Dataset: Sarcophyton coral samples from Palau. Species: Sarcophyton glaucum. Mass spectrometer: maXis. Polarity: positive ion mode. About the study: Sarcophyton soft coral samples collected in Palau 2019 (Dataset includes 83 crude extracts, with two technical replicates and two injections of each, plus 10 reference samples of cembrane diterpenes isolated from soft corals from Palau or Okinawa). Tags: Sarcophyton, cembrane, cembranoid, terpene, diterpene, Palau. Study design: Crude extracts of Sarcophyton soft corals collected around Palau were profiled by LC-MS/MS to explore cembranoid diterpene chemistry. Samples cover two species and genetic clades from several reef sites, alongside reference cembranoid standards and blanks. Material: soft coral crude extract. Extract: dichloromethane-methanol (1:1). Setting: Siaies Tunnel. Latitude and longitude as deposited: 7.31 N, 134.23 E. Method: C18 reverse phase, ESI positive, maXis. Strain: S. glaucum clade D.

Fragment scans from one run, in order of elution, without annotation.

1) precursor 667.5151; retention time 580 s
peak_mz,I
129.9750,0.14
147.9885,0.95
261.0952,0.45
540.4725,0.26
541.4791,0.12
542.4874,0.50
543.4904,0.18
558.4819,0.24
559.4859,0.07
560.4988,0.67
561.5057,0.27
664.4825,0.08
665.4941,0.28
667.5142,1.00

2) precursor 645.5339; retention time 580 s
peak_mz,I
262.2384,0.22
264.2539,0.85
265.2578,0.15
280.2505,0.42
281.2541,0.07
500.4797,0.30
501.4843,0.13
502.4947,0.97
503.4985,0.42
518.4909,0.32
519.4959,0.09
520.5065,1.00
521.5101,0.40
522.5154,0.10

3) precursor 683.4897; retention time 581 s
peak_mz,I
151.0503,0.08
163.0516,0.14
165.0679,0.21
177.0693,0.08
191.0864,0.06
203.0871,0.13
205.1035,0.07
273.1708,0.10
283.1582,0.10
301.1667,0.30
302.1711,0.07
333.1961,1.00
334.1975,0.25
680.5841,0.06

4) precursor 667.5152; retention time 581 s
peak_mz,I
129.9752,0.23
147.9878,0.96
261.0945,0.42
262.0982,0.09
540.4700,0.25
541.4741,0.09
542.4890,0.85
543.4954,0.23
558.4856,0.27
559.4904,0.09
560.4987,0.91
561.5045,0.39
665.4961,0.31
667.5157,1.00

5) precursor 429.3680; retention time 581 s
peak_mz,I
137.0701,0.04
149.0714,0.15
163.0883,0.13
165.0681,1.00
166.0717,0.14
175.0914,0.07
177.0692,0.17
191.0855,0.17
201.1094,0.04
205.1026,0.19
215.1250,0.05
219.1209,0.10
233.1357,0.05
429.3640,0.18

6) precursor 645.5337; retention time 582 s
peak_mz,I
262.2381,0.14
264.2542,0.92
265.2570,0.18
280.2498,0.37
281.2530,0.07
500.4787,0.18
501.4828,0.08
502.4954,0.97
503.4990,0.39
518.4896,0.20
519.4943,0.08
520.5061,1.00
521.5094,0.35
522.5127,0.08

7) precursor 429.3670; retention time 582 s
peak_mz,I
135.0536,0.05
137.0693,0.07
149.0714,0.14
159.0932,0.05
163.0891,0.16
165.0676,1.00
166.0711,0.10
177.0695,0.16
191.0864,0.19
201.1080,0.05
205.1052,0.15
219.1199,0.09
427.2972,0.05
429.3696,0.13

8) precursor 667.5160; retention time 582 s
peak_mz,I
129.9761,0.17
147.9886,1.00
261.0959,0.44
416.2502,0.08
540.4743,0.15
541.4703,0.09
542.4906,0.82
543.4945,0.28
544.4901,0.10
558.4871,0.19
560.5005,0.78
561.5049,0.29
665.5014,0.23
667.5153,0.90

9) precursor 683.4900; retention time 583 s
peak_mz,I
151.0497,0.13
163.0524,0.10
165.0680,0.27
177.0714,0.12
203.0874,0.12
205.1023,0.05
273.1713,0.15
283.1576,0.18
301.1691,0.28
302.1684,0.08
333.1958,1.00
334.1989,0.20
351.2780,0.05
681.5040,0.07

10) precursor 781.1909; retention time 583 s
peak_mz,I
184.0523,0.64
299.0483,0.05
301.0504,0.05
340.2208,0.05
355.0594,0.12
356.0638,0.05
357.0592,0.09
358.2249,0.05
359.0190,0.06
371.0905,0.07
777.5618,0.06
778.6097,0.05
779.5388,0.08
781.1924,1.00

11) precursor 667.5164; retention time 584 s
peak_mz,I
129.9754,0.16
147.9885,0.85
261.0941,0.34
540.4733,0.15
541.4725,0.05
542.4882,0.70
543.4951,0.29
558.4839,0.14
559.4974,0.06
560.5001,0.86
561.5041,0.38
562.5052,0.07
665.5000,0.20
667.5139,1.00

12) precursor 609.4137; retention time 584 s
peak_mz,I
84.9955,0.16
188.0216,1.00
297.1938,0.32
337.1680,0.62
338.1696,0.26
339.1881,0.24
353.1644,0.20
354.1655,0.20
549.3881,0.14
573.4129,0.19
577.3847,0.31
591.3991,0.39
607.3353,0.17
607.4261,0.31

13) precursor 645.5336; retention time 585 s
peak_mz,I
262.2387,0.10
264.2542,0.85
265.2572,0.14
280.2500,0.34
281.2543,0.08
500.4789,0.12
502.4955,0.97
503.4988,0.37
504.5031,0.08
518.4893,0.13
520.5055,1.00
521.5099,0.37
522.5123,0.08
643.4929,0.09

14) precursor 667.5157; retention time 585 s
peak_mz,I
129.9755,0.26
147.9880,0.86
261.0958,0.18
540.4759,0.18
542.4884,0.80
543.4927,0.30
544.4930,0.05
558.4824,0.15
560.4995,0.93
561.5019,0.32
562.5098,0.06
664.4934,0.05
665.4994,0.15
667.5159,1.00

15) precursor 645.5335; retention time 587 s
peak_mz,I
262.2393,0.08
264.2542,0.76
265.2560,0.21
280.2502,0.34
281.2545,0.06
500.4797,0.09
502.4951,0.96
503.4988,0.37
518.4900,0.11
519.4937,0.05
520.5059,1.00
521.5095,0.37
522.5130,0.06
643.4891,0.06

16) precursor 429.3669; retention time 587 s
peak_mz,I
137.0700,0.07
149.0701,0.10
163.0879,0.20
165.0673,1.00
166.0726,0.08
175.0904,0.07
177.0690,0.17
187.0905,0.06
191.0872,0.12
201.1076,0.04
205.1029,0.16
219.1187,0.08
427.2970,0.08
429.3681,0.12

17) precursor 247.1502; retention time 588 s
peak_mz,I
83.0247,0.08
91.0163,0.05
107.0281,0.13
124.0583,1.00
148.0625,0.21
162.0844,0.07
164.9985,0.05
165.0898,0.13
204.1065,0.05

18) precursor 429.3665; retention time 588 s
peak_mz,I
137.0685,0.05
149.0709,0.11
163.0880,0.17
165.0678,1.00
166.0721,0.12
175.0904,0.04
177.0685,0.15
179.0845,0.04
191.0866,0.16
201.1080,0.04
205.1036,0.15
219.1198,0.08
233.1365,0.04
429.3648,0.11

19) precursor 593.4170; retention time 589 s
peak_mz,I
123.0890,0.01
177.0691,0.01
291.1460,0.01
313.2612,0.03
325.1987,0.01
337.1671,0.20
338.1694,0.03
339.1818,0.02
339.2788,0.02
341.2025,0.02
429.3337,0.01
591.4055,0.02
591.4480,0.03
593.4170,1.00

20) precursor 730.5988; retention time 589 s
peak_mz,I
161.1094,0.14
184.0530,0.07
322.3098,0.06
349.1909,0.08
369.2890,0.05
383.3594,0.19
384.3629,0.06
428.3673,0.45
429.3705,0.17
430.3763,0.06
727.5760,0.08
728.5261,0.09
728.5795,0.07
730.6000,1.00

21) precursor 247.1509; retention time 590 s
peak_mz,I
83.0244,0.04
107.0289,0.04
124.0588,1.00
125.0617,0.04
148.0623,0.41
149.0598,0.04
165.0895,0.11
204.0809,0.03

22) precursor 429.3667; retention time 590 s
peak_mz,I
137.0690,0.06
149.0714,0.11
163.0882,0.16
165.0679,1.00
166.0711,0.13
167.0469,0.04
175.0892,0.07
177.0691,0.18
191.0856,0.16
201.1076,0.04
205.1033,0.19
219.1194,0.11
233.1349,0.05
429.3654,0.13

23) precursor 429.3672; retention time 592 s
peak_mz,I
135.0536,0.04
137.0691,0.04
149.0711,0.14
163.0879,0.16
165.0676,1.00
166.0714,0.10
175.0906,0.04
177.0689,0.19
191.0869,0.19
201.1074,0.04
205.1036,0.18
219.1206,0.08
233.1381,0.05
429.3656,0.12

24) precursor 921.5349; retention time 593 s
peak_mz,I
583.2111,0.06
625.2211,1.00
626.2252,0.47
627.2194,0.41
628.2231,0.12
642.2245,0.11
643.2325,0.51
644.2357,0.17
645.2282,0.12
646.2375,0.05
778.5862,0.12
903.5250,0.10
904.5215,0.10
921.5350,0.12

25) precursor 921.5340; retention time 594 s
peak_mz,I
305.9692,0.07
593.1976,0.09
625.2218,1.00
626.2238,0.42
627.2220,0.38
628.2202,0.15
642.2244,0.10
643.2333,0.40
644.2323,0.19
645.2291,0.16
903.5266,0.11
904.5284,0.06
918.5436,0.06
921.5363,0.12

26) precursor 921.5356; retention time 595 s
peak_mz,I
305.9670,0.07
593.1950,0.07
625.2219,1.00
626.2229,0.47
627.2216,0.38
628.2213,0.17
642.2256,0.10
643.2336,0.40
644.2336,0.17
645.2302,0.14
903.5237,0.12
904.5251,0.07
905.5220,0.06
921.5361,0.13

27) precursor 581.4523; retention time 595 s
peak_mz,I
107.0550,0.03
147.0938,0.04
293.1205,0.04
307.1887,0.07
323.1848,0.06
325.2031,1.00
326.2068,0.26
327.2145,0.07
578.4310,0.07
578.5844,0.06
579.3206,0.04
579.4346,0.28
579.6566,0.03
581.4528,0.51

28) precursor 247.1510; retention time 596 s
peak_mz,I
83.0265,0.04
102.0584,0.06
105.0393,0.05
107.0294,0.16
111.0656,0.04
117.9283,0.05
124.0587,1.00
125.0625,0.12
148.0630,0.28
165.0906,0.19
205.0867,0.07

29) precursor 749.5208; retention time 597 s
peak_mz,I
184.0515,0.07
185.0538,0.01
239.2198,0.01
313.2634,0.02
361.2629,0.01
383.3623,0.01
493.2742,0.07
494.2759,0.02
497.3054,0.17
498.3085,0.04
689.4985,0.01
746.6041,0.01
747.5394,0.01
749.5200,1.00

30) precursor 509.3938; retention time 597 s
peak_mz,I
209.0604,0.02
235.1129,0.04
237.0584,0.03
237.0965,0.03
251.1078,0.02
264.2518,0.06
279.1439,0.03
283.2547,0.03
307.1390,0.04
339.1949,0.03
400.7872,0.03
507.2834,0.04
507.3291,0.06
509.3937,1.00

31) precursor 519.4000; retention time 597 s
peak_mz,I
123.0533,0.02
220.1617,0.02
237.1282,0.12
280.2498,0.07
477.3540,0.04
502.4947,0.03
503.5054,0.02
516.3541,0.02
516.4050,0.04
516.7731,0.02
517.2610,0.07
517.3783,0.06
517.4473,0.02
519.3997,1.00

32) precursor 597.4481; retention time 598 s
peak_mz,I
123.0155,0.05
323.1388,0.04
325.2049,0.07
339.1822,0.22
340.1847,0.06
341.1996,0.22
343.2155,0.13
345.2317,0.05
483.3664,0.05
577.4216,0.06
578.4207,0.05
595.3003,0.05
595.4319,1.00
597.4507,0.89

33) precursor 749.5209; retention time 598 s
peak_mz,I
184.0521,0.11
185.0533,0.02
313.2619,0.02
361.2644,0.01
383.3600,0.02
475.3222,0.02
493.2752,0.07
494.2811,0.02
497.3061,0.19
498.3093,0.05
689.4972,0.03
746.5858,0.01
747.5160,0.01
749.5208,1.00

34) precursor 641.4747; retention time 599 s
peak_mz,I
264.2549,0.38
280.2505,0.14
317.1992,0.04
385.2272,0.26
386.2316,0.06
500.4799,0.05
502.4952,0.49
503.5018,0.06
518.4908,0.06
520.5060,0.62
521.5093,0.06
581.4515,0.10
639.4606,0.08
641.4756,1.00

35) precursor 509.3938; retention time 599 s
peak_mz,I
123.0149,0.07
193.0631,0.09
207.0813,0.06
237.0955,0.06
251.1120,0.05
277.1263,0.06
283.2518,0.11
339.1337,0.07
339.1806,0.07
507.2247,0.06
507.2518,0.07
507.2910,0.07
507.3475,0.06
509.3941,1.00

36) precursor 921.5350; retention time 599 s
peak_mz,I
305.9670,0.06
593.1896,0.06
625.2221,1.00
626.2246,0.34
627.2194,0.37
628.2224,0.14
642.2264,0.10
643.2308,0.46
644.2356,0.16
645.2316,0.16
646.2321,0.06
903.5247,0.13
905.5247,0.06
921.5302,0.15

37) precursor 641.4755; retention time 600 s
peak_mz,I
262.2367,0.02
264.2540,0.20
280.2505,0.07
385.2255,0.06
500.4814,0.03
502.4952,0.27
503.4983,0.03
518.4930,0.03
520.5067,0.24
521.5104,0.03
581.4528,0.11
582.4563,0.04
639.4587,0.05
641.4754,1.00

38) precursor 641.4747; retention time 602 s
peak_mz,I
264.2539,0.47
280.2487,0.19
355.1785,0.14
383.2107,0.07
385.2271,0.13
500.4786,0.07
502.4951,0.57
503.4972,0.11
518.4920,0.08
520.5056,0.65
521.5058,0.09
581.4529,0.06
639.4622,0.20
641.4739,1.00

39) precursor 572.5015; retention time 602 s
peak_mz,I
81.0362,0.27
95.0536,0.20
131.0580,0.23
133.0753,0.21
145.0748,0.34
147.0931,0.24
159.0932,0.21
257.2115,0.83
274.2406,0.55
275.2255,0.26
280.2500,1.00
281.2559,0.26
554.4920,0.36
569.4448,0.20

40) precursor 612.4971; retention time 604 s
peak_mz,I
84.9949,0.05
200.1420,0.03
297.1945,0.06
339.1829,0.04
343.2178,0.03
353.1984,0.04
609.3355,0.05
609.4488,0.07
609.4972,0.03
609.6673,0.04
610.3367,0.03
610.4237,0.05
610.4553,0.05
612.4965,1.00

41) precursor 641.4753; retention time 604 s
peak_mz,I
262.2379,0.03
264.2532,0.25
280.2491,0.10
385.2265,0.21
386.2311,0.04
500.4806,0.04
502.4951,0.37
503.4996,0.06
518.4922,0.04
520.5062,0.38
521.5096,0.04
581.4546,0.03
639.4631,0.05
641.4755,1.00

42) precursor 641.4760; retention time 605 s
peak_mz,I
264.2543,0.54
280.2507,0.23
357.2274,0.08
385.2263,0.29
386.2338,0.10
500.4801,0.10
502.4962,0.62
503.4987,0.09
518.4915,0.11
520.5067,0.75
521.5099,0.08
579.4390,0.09
639.4609,0.17
641.4756,1.00

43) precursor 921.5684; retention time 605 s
peak_mz,I
565.2457,0.10
625.2231,0.84
625.2646,1.00
626.2307,0.27
626.2688,0.43
627.2186,0.25
628.2260,0.10
642.2642,0.14
643.2747,0.45
644.2363,0.15
644.2781,0.20
645.2328,0.12
903.5644,0.14
921.5776,0.31

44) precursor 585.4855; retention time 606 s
peak_mz,I
107.0544,0.04
123.0552,0.04
159.0929,0.05
325.2027,0.06
326.2050,0.10
327.2185,0.06
328.2180,0.05
329.2319,0.10
331.2111,0.04
567.4675,0.04
582.4524,0.13
583.3359,0.05
583.4655,0.53
585.4839,1.00

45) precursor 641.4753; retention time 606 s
peak_mz,I
264.2541,0.31
280.2501,0.15
341.2366,0.08
357.2309,0.25
385.2259,0.46
386.2285,0.14
502.4951,0.44
503.5021,0.07
520.5059,0.40
535.4443,0.09
579.4349,0.19
580.4412,0.10
639.4606,0.19
641.4751,1.00

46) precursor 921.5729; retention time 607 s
peak_mz,I
593.1919,0.06
625.2216,1.00
626.2271,0.39
627.2208,0.32
628.2239,0.08
642.2244,0.06
642.2647,0.07
643.2327,0.42
644.2390,0.18
644.2795,0.14
645.2300,0.11
903.5295,0.10
904.5211,0.07
921.5740,0.16

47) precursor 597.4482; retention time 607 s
peak_mz,I
209.0615,0.06
221.0951,0.05
267.1077,0.04
287.1486,0.05
312.3201,0.05
325.2007,0.05
339.1807,0.11
341.1980,0.30
342.2002,0.05
343.2147,0.23
539.4454,0.04
595.2924,0.05
595.4308,0.84
597.4471,1.00

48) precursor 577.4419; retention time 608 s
peak_mz,I
81.0348,0.01
147.0918,0.01
165.0682,0.01
237.1280,0.02
253.1280,0.02
295.1756,0.13
296.1809,0.03
323.1874,0.02
325.2032,0.05
535.3975,0.02
536.3912,0.01
574.4463,0.02
575.3984,0.05
577.4437,1.00

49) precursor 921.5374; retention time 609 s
peak_mz,I
583.2526,0.11
593.1979,0.08
599.2825,0.06
625.2211,1.00
626.2244,0.41
627.2195,0.38
628.2225,0.11
642.2242,0.08
643.2324,0.47
644.2317,0.22
645.2324,0.20
903.5240,0.10
904.5323,0.07
905.5237,0.06

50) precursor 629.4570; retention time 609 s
peak_mz,I
84.9946,0.13
107.0561,0.04
209.1711,0.10
311.2111,0.14
327.2195,0.14
328.2184,0.06
371.2139,0.04
569.4583,0.04
571.4334,0.04
626.4778,0.10
626.5359,1.00
627.3369,0.05
627.4588,0.21
627.5338,0.47

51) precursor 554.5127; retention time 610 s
peak_mz,I
235.1907,0.09
252.2179,0.35
253.2217,0.10
266.2711,0.18
284.2823,0.42
285.2873,0.14
287.1477,0.09
518.4888,0.64
519.4940,0.29
536.5015,1.00
537.5049,0.42
538.5098,0.09
551.6282,0.18
552.6108,0.10

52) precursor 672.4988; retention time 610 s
peak_mz,I
352.2522,0.19
353.2565,0.06
416.2526,1.00
417.2560,0.23
418.2539,0.07
610.5182,0.03
672.4955,0.08

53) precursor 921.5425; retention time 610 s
peak_mz,I
583.2552,0.07
593.1910,0.07
599.2789,0.07
625.2214,1.00
626.2259,0.38
627.2219,0.37
628.2180,0.13
642.2261,0.09
642.2660,0.11
643.2336,0.51
644.2376,0.21
645.2333,0.23
903.5200,0.12
904.5269,0.07

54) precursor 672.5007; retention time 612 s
peak_mz,I
352.2531,0.19
353.2581,0.05
416.2524,1.00
417.2560,0.26
418.2535,0.06
672.5012,0.09

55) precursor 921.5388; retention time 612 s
peak_mz,I
583.2068,0.08
599.2786,0.08
611.2463,0.06
625.2216,1.00
626.2231,0.40
627.2206,0.40
628.2235,0.10
642.2275,0.11
643.2305,0.56
644.2340,0.26
645.2338,0.17
903.5220,0.11
904.5182,0.07
921.5375,0.15

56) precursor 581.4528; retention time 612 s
peak_mz,I
262.2398,0.06
275.1831,0.05
323.1870,0.09
325.2024,0.55
326.2078,0.11
327.2193,0.57
328.2239,0.10
578.4305,0.14
578.5886,0.05
579.3132,0.05
579.3425,0.05
579.4404,0.31
579.5925,0.05
581.4524,1.00

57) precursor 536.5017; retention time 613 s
peak_mz,I
250.2377,0.07
256.2477,0.04
262.2383,1.00
263.2419,0.20
280.2506,0.17
281.2532,0.03

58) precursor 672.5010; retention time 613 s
peak_mz,I
218.1348,0.05
352.2510,0.26
353.2540,0.08
416.2528,1.00
417.2573,0.29
418.2521,0.07
608.5029,0.13
609.5026,0.07
672.5004,0.44

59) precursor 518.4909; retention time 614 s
peak_mz,I
94.0322,0.05
250.2385,0.06
256.2477,0.04
262.2375,1.00
263.2420,0.21
264.2456,0.05
280.2505,0.24
281.2545,0.04
515.3536,0.03

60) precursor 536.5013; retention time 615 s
peak_mz,I
250.2369,0.09
262.2383,1.00
263.2409,0.21
280.2496,0.19
281.2535,0.04
518.4896,0.03

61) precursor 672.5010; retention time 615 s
peak_mz,I
218.1348,0.07
352.2520,0.34
353.2549,0.08
416.2527,1.00
417.2567,0.24
418.2527,0.07
608.4998,0.18
609.5063,0.08
672.5001,0.65

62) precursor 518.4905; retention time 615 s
peak_mz,I
94.0316,0.04
105.0371,0.04
137.0316,0.04
147.0954,0.05
221.0903,0.04
250.2417,0.06
256.2524,0.06
262.2387,1.00
263.2446,0.15
280.2494,0.23
281.2542,0.05
515.3598,0.11
515.3978,0.07
515.4481,0.05

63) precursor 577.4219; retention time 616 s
peak_mz,I
321.1719,0.10
322.1755,0.03
323.1871,0.04
324.1897,0.01
325.2055,0.01
339.1820,0.03
340.1858,0.01
575.4140,0.02
577.4210,1.00

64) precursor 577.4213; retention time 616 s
peak_mz,I
321.1712,0.11
322.1744,0.03
323.1856,0.04
324.1915,0.01
339.1824,0.03
575.4246,0.01
577.4211,1.00

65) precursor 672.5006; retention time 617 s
peak_mz,I
150.0637,0.03
218.1323,0.04
284.1857,0.03
352.2517,0.31
353.2553,0.07
354.2646,0.04
416.2527,0.70
417.2560,0.16
418.2536,0.04
608.5013,0.25
609.5038,0.14
610.5065,0.03
669.5314,0.03
672.5012,1.00

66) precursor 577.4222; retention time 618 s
peak_mz,I
135.0899,0.01
321.1727,0.12
322.1762,0.03
323.1869,0.04
324.1927,0.01
325.2043,0.01
327.2219,0.01
339.1840,0.03
340.1873,0.01
575.2962,0.01
575.4155,0.02
577.4214,1.00

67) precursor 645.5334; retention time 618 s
peak_mz,I
95.0528,0.07
121.0739,0.07
264.2536,0.86
265.2561,0.15
280.2507,0.33
281.2553,0.09
502.4940,1.00
503.4991,0.33
520.5063,0.96
521.5114,0.39
522.5118,0.08
579.4389,0.15
642.4799,0.11
643.4924,0.25

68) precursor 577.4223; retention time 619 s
peak_mz,I
123.0116,0.02
137.0311,0.03
147.0925,0.02
196.0765,0.02
321.1693,0.10
322.1684,0.02
323.1843,0.07
325.2028,0.03
327.2197,0.02
463.2976,0.02
574.3926,0.02
574.4496,0.06
575.4214,0.10
577.4211,1.00

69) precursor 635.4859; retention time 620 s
peak_mz,I
107.0559,0.02
137.0672,0.02
161.1113,0.02
195.0786,0.02
205.1352,0.02
295.1716,0.03
327.2178,0.02
349.2258,0.02
353.2191,0.07
575.4935,0.02
579.4315,0.03
632.4730,0.03
633.4648,0.05
635.4873,1.00

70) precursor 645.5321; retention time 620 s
peak_mz,I
264.2547,0.68
265.2563,0.17
280.2505,0.33
389.2935,0.09
502.4948,1.00
503.4984,0.42
518.4932,0.09
520.5059,0.90
521.5099,0.39
627.5269,0.08
642.4780,0.29
642.5115,0.24
643.4955,0.38
645.5400,0.41

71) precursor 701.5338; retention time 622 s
peak_mz,I
97.0683,0.08
159.0918,0.08
161.1080,0.08
193.0643,0.07
315.1788,0.09
327.2184,0.38
328.2282,0.09
371.2463,0.23
427.2781,0.09
683.5261,0.46
684.5270,0.29
698.5432,0.09
699.5273,0.27
701.5352,1.00

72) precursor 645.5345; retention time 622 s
peak_mz,I
264.2533,0.71
265.2582,0.14
280.2515,0.28
500.4752,0.10
502.4948,1.00
503.4978,0.38
504.5012,0.11
518.4944,0.08
520.5045,0.91
521.5143,0.39
575.4305,0.14
642.5062,0.32
643.4833,0.32
643.5203,0.27

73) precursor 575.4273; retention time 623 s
peak_mz,I
123.0523,0.03
149.1029,0.03
181.0652,0.03
317.2405,0.05
321.1707,0.07
323.1866,0.04
351.1692,0.08
352.1748,0.03
463.2998,0.32
464.2983,0.07
572.4515,0.05
572.5052,0.07
573.4449,0.17
575.4269,1.00

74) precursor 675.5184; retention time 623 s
peak_mz,I
121.0733,0.02
137.1032,0.02
147.0925,0.03
149.1070,0.02
349.1861,0.05
352.2544,0.02
381.3427,0.03
416.2532,0.04
417.2549,0.02
417.3025,0.04
672.5093,0.10
673.4180,0.03
673.5511,0.12
675.5178,1.00

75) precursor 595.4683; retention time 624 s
peak_mz,I
209.0582,0.08
277.1261,0.10
310.2968,0.10
311.2865,0.10
333.1989,0.08
339.1838,0.12
339.2174,0.22
343.2152,0.14
592.6683,0.15
593.3097,0.11
593.4051,0.12
593.4539,0.28
593.6733,0.15
595.4691,1.00

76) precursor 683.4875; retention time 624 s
peak_mz,I
339.2178,0.08
367.2148,0.14
368.2195,0.04
383.2492,0.06
399.2438,0.28
400.2462,0.06
421.2865,0.06
427.2392,0.41
428.2406,0.12
623.4677,0.07
624.4673,0.04
680.5859,0.03
681.5117,0.05
683.4868,1.00

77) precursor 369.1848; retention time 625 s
peak_mz,I
91.0223,0.27
123.0125,1.00
124.0207,0.29
124.9923,0.27
179.0816,0.67
181.0603,0.61
223.0775,0.33
235.1087,0.29
237.0933,0.50
238.0981,0.35
295.1411,0.42
301.1686,0.36
309.1509,0.27
367.1948,0.72

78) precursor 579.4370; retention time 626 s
peak_mz,I
95.0546,0.03
320.2441,0.05
321.1718,0.05
323.1848,0.10
325.2025,0.11
327.1896,0.03
327.2165,0.03
576.4229,0.06
576.4962,0.06
577.4204,0.89
579.4360,1.00

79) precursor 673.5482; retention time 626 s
peak_mz,I
135.0887,0.02
147.0914,0.03
161.1093,0.02
187.1272,0.02
203.1585,0.03
375.2444,0.02
381.3437,0.05
416.2540,0.02
417.3020,0.25
418.3037,0.06
610.5184,0.02
670.5049,0.04
671.5223,0.08
673.5433,1.00

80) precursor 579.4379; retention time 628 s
peak_mz,I
109.0720,0.02
119.0563,0.02
147.0925,0.01
179.0486,0.01
303.1453,0.01
323.1903,0.04
324.1892,0.02
325.2048,0.06
327.1846,0.03
327.2174,0.02
576.4148,0.09
577.4188,0.19
577.4820,0.03
579.4379,1.00

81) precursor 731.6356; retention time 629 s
peak_mz,I
135.0900,0.25
147.0917,0.20
149.1083,0.17
161.1087,0.31
175.1268,0.19
189.1430,0.14
240.1252,0.21
364.2571,0.30
383.3593,1.00
384.3637,0.28
428.3680,0.21
441.2907,0.35
442.2913,0.15
729.5405,0.14

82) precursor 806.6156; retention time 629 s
peak_mz,I
496.3207,0.01
803.6193,0.01
806.6149,1.00

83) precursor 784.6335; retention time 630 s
peak_mz,I
259.2278,0.16
260.2290,0.05
276.2546,1.00
277.2577,0.24
294.2676,0.12
328.3101,0.19
424.3722,0.13
586.5551,0.34
587.5570,0.18
588.5648,0.10
604.5640,0.20
605.5695,0.09
766.6223,0.11
767.6255,0.08

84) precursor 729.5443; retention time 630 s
peak_mz,I
135.0906,0.40
147.0915,0.39
161.1095,0.30
228.1253,0.26
240.1253,0.49
364.2579,0.94
383.3596,0.87
428.3672,0.40
441.2902,0.85
442.2923,0.33
685.4341,0.36
726.5565,1.00
727.5580,0.43
729.5430,0.26

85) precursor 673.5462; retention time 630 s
peak_mz,I
109.0711,0.03
147.0926,0.04
163.1251,0.04
218.1323,0.03
354.2685,0.04
381.3420,0.05
417.3025,0.20
418.2695,0.12
418.2989,0.08
610.5144,0.37
611.5180,0.12
670.5174,0.14
671.5182,0.13
673.5442,1.00

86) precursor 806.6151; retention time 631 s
peak_mz,I
482.3247,0.01
496.3249,0.01
499.3351,0.01
738.5732,0.03
739.5684,0.01
803.5912,0.01
803.6256,0.01
806.6165,1.00

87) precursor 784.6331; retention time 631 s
peak_mz,I
247.2241,0.05
259.2279,0.20
276.2550,1.00
277.2583,0.28
294.2673,0.12
328.3113,0.20
424.3737,0.14
586.5550,0.36
587.5573,0.18
588.5673,0.10
604.5641,0.23
605.5690,0.11
766.6187,0.13
767.6280,0.07

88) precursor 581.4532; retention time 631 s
peak_mz,I
251.1100,0.01
323.1886,0.02
325.2034,0.19
326.2086,0.04
327.1838,0.01
327.2170,0.02
578.4212,0.03
578.5868,0.01
578.6636,0.01
579.3030,0.01
579.3473,0.01
579.4385,0.08
579.5918,0.01
581.4527,1.00

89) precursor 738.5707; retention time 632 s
peak_mz,I
315.1846,0.03
358.2990,0.17
359.3042,0.06
407.2770,0.03
482.3231,0.25
483.3317,0.09
614.5488,0.33
615.5484,0.15
616.5592,0.03
663.5236,0.04
664.5300,0.04
665.5358,0.02
735.5442,0.03
738.5698,1.00

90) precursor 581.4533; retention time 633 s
peak_mz,I
123.0134,0.01
181.0614,0.01
237.0926,0.01
323.1881,0.02
325.2039,0.14
326.2077,0.04
327.2162,0.02
578.4253,0.01
578.5870,0.01
578.6537,0.01
579.3260,0.01
579.4393,0.05
579.5864,0.01
581.4528,1.00

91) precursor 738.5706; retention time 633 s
peak_mz,I
315.1814,0.02
358.2993,0.19
359.3040,0.04
408.2849,0.03
482.3240,0.23
483.3278,0.06
484.3250,0.02
614.5484,0.33
615.5518,0.15
616.5463,0.02
663.5296,0.05
664.5323,0.03
665.5351,0.03
738.5704,1.00
